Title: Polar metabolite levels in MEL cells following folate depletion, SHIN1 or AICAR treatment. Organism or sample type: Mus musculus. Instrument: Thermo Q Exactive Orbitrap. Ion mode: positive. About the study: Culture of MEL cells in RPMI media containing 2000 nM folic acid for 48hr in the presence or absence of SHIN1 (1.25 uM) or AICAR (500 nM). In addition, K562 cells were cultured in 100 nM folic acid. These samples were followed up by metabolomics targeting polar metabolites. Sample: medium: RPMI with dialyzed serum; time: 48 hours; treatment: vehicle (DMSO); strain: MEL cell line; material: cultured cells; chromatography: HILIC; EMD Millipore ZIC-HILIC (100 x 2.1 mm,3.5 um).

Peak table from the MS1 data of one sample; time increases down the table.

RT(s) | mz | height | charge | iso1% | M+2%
1084 | 608.777 | 6.4e5 | - | - | -
1084 | 674.749 | 4.8e5 | - | - | -
1084 | 820.732 | 3.0e5 | - | - | -
1084 | 401.851 | 2.4e5 | - | - | -
1084 | 693.817 | 2.3e5 | - | - | -
1084 | 830.782 | 2.1e5 | - | - | -
1084 | 432.851 | 2.1e5 | - | - | -
1085 | 568.785 | 1.4e6 | 1 | 6 | -
1085 | 502.839 | 1.1e6 | 1 | 5 | 6
1085 | 586.822 | 8.2e5 | - | - | -
1085 | 546.804 | 7.6e5 | - | - | -
1085 | 608.804 | 7.4e5 | - | - | -
1085 | 670.804 | 6.3e5 | - | - | -
1085 | 648.822 | 5.5e5 | - | - | -
1085 | 630.786 | 5.4e5 | - | - | -
1085 | 652.768 | 4.6e5 | - | - | -
1085 | 736.750 | 3.8e5 | - | - | -
1085 | 754.786 | 3.2e5 | - | - | -
1085 | 374.867 | 3.0e5 | - | - | -
1085 | 516.834 | 2.9e5 | - | - | -
1085 | 609.834 | 2.8e5 | - | - | -
1085 | 547.835 | 2.7e5 | - | - | -
1085 | 464.819 | 2.6e5 | - | - | -
1085 | 620.825 | 2.3e5 | - | - | -
1086 | 440.839 | 1.3e6 | 1 | 7 | -
1087 | 418.857 | 1.8e6 | 1 | 6 | 9
1087 | 502.813 | 1.3e6 | - | - | -
1087 | 524.822 | 9.4e5 | - | - | -
1087 | 564.840 | 6.1e5 | - | - | -
1087 | 692.785 | 5.2e5 | - | - | -
1087 | 714.768 | 4.7e5 | - | - | -
1087 | 436.842 | 4.5e5 | - | - | -
1087 | 732.804 | 3.9e5 | - | - | -
1087 | 291.888 | 3.1e5 | - | - | -
1087 | 146.932 | 3.0e5 | - | - | -
1087 | 798.749 | 2.9e5 | - | - | -
1087 | 398.846 | 2.7e5 | - | - | -
1087 | 838.767 | 2.6e5 | - | - | -
1087 | 816.786 | 2.3e5 | - | - | -
1087 | 480.858 | 1.0e6 | - | - | -
1087 | 292.882 | 7.3e5 | - | - | -
1087 | 330.877 | 5.8e5 | - | - | -
1088 | 268.902 | 1.0e6 | - | - | -
1088 | 562.778 | 2.7e5 | - | - | -
1089 | 336.872 | 2.3e5 | - | - | -
1090 | 224.913 | 1.3e6 | - | - | -
1090 | 396.875 | 7.8e5 | 1 | 2 | -
1090 | 518.787 | 7.8e5 | 1 | 4 | 20
1090 | 542.858 | 7.6e5 | - | - | -
1090 | 584.759 | 5.6e5 | - | - | -
1090 | 228.910 | 4.6e5 | - | - | -
1090 | 624.777 | 3.5e5 | - | - | -
1090 | 686.778 | 3.4e5 | - | - | -
1090 | 646.759 | 3.0e5 | - | - | -
1090 | 414.821 | 2.9e5 | - | - | -
1090 | 730.742 | 2.6e5 | - | - | -
1090 | 144.933 | 2.4e5 | - | - | -
1090 | 668.742 | 2.3e5 | - | - | -
1090 | 690.724 | 2.3e5 | - | - | -
1090 | 624.751 | 2.1e5 | - | - | -
1090 | 478.795 | 1.2e6 | - | - | -
1091 | 312.892 | 1.2e6 | - | - | -
1091 | 518.813 | 4.9e5 | 1 | 10 | 15
1091 | 540.796 | 4.2e5 | - | - | -
1091 | 580.813 | 3.5e5 | - | - | -
1091 | 602.796 | 3.4e5 | - | - | -
1091 | 664.795 | 2.8e5 | - | - | -
1091 | 228.007 | 2.7e5 | - | - | -
1091 | 708.759 | 2.3e5 | - | - | -
1091 | 412.823 | 1.8e6 | - | - | -
1091 | 496.832 | 5.4e5 | - | - | -
1093 | 268.864 | 1.1e6 | - | - | -
1093 | 434.831 | 8.7e5 | - | - | -
1093 | 456.813 | 6.9e5 | - | - | -
1093 | 186.918 | 6.2e5 | - | - | -
1093 | 558.831 | 4.3e5 | - | - | -
1093 | 534.761 | 3.1e5 | - | - | -
1093 | 618.769 | 2.5e5 | - | - | -
1094 | 350.848 | 1.6e6 | 1 | 4 | 14
1094 | 494.769 | 7.6e5 | 1 | 5 | 20
1094 | 412.848 | 4.0e5 | 1 | 3 | -
1094 | 472.787 | 3.7e5 | 1 | 11 | 23
1094 | 284.876 | 3.3e5 | - | - | -
1094 | 600.733 | 3.0e5 | - | - | -
1094 | 390.802 | 2.8e5 | - | - | -
1094 | 240.886 | 2.7e5 | - | - | -
1094 | 596.788 | 2.2e5 | - | - | -
1094 | 428.797 | 8.9e5 | - | - | -
1095 | 328.866 | 6.5e5 | 1 | 7 | 15
1095 | 450.805 | 4.6e5 | 1 | 8 | 19
1095 | 80.954 | 3.6e5 | - | - | -
1095 | 574.806 | 3.2e5 | - | - | -
1095 | 428.822 | 3.0e5 | 1 | 3 | 33
1095 | 244.884 | 2.9e5 | - | - | -
1096 | 388.804 | 1.2e6 | 1 | 4 | -
1096 | 510.743 | 4.0e5 | - | - | -
1097 | 366.822 | 8.2e5 | 1 | 5 | 26
1097 | 96.928 | 6.3e5 | - | - | -
1097 | 444.771 | 3.9e5 | 1 | 2 | 37
1097 | 512.805 | 2.9e5 | 1 | 11 | 27
1097 | 488.762 | 2.8e5 | - | - | -
1098 | 528.780 | 2.7e5 | - | - | -
1098 | 590.780 | 2.5e5 | - | - | -
1100 | 338.806 | 1.3e6 | 1 | 3 | 26
1100 | 404.778 | 7.7e5 | 1 | 4 | 24
1100 | 260.858 | 6.3e5 | - | - | -
1100 | 344.840 | 4.3e5 | - | - | -
1100 | 466.779 | 3.6e5 | 1 | 7 | -
1100 | 444.796 | 2.9e5 | - | - | -
1100 | 526.717 | 2.4e5 | - | - | -
1101 | 382.796 | 7.8e5 | 1 | 3 | 25
1101 | 398.770 | 4.1e5 | - | - | -
1101 | 420.752 | 3.9e5 | 1 | 3 | 32
1101 | 180.872 | 2.9e5 | - | - | -
1101 | 460.745 | 2.4e5 | - | - | -
1102 | 300.812 | 8.2e5 | - | - | -
1102 | 360.814 | 3.8e5 | - | - | -
1104 | 96.928 | 9.0e5 | - | - | -
1104 | 276.832 | 6.0e5 | - | - | -
1104 | 354.780 | 5.6e5 | 1 | 3 | 41
1104 | 138.920 | 3.1e5 | - | - | -
1104 | 460.771 | 2.5e5 | - | - | -
1106 | 232.842 | 7.6e5 | - | - | -
1106 | 376.788 | 3.3e5 | - | - | -
1106 | 234.840 | 2.2e5 | - | - | -
1107 | 314.788 | 9.0e5 | 1 | 3 | 33
1107 | 243.981 | 5.9e5 | 1 | 6 | 13
1109 | 198.923 | 2.7e5 | - | - | -
1109 | 277.095 | 2.4e5 | - | - | -
1112 | 252.049 | 3.4e5 | 1 | 10 | -
1131 | 89.108 | 2.7e5 | - | - | -
1133 | 250.892 | 3.0e5 | - | - | -
1139 | 171.149 | 1.1e6 | - | - | -
1139 | 234.918 | 3.9e5 | - | - | -
1139 | 274.911 | 2.4e5 | - | - | -
1154 | 144.928 | 6.0e5 | - | - | -
1160 | 144.928 | 4.9e5 | - | - | -
1161 | 143.040 | 5.1e5 | - | - | -
1171 | 171.150 | 1.3e6 | - | - | -
1171 | 104.071 | 3.7e5 | - | - | -
1176 | 168.946 | 3.0e5 | - | - | -
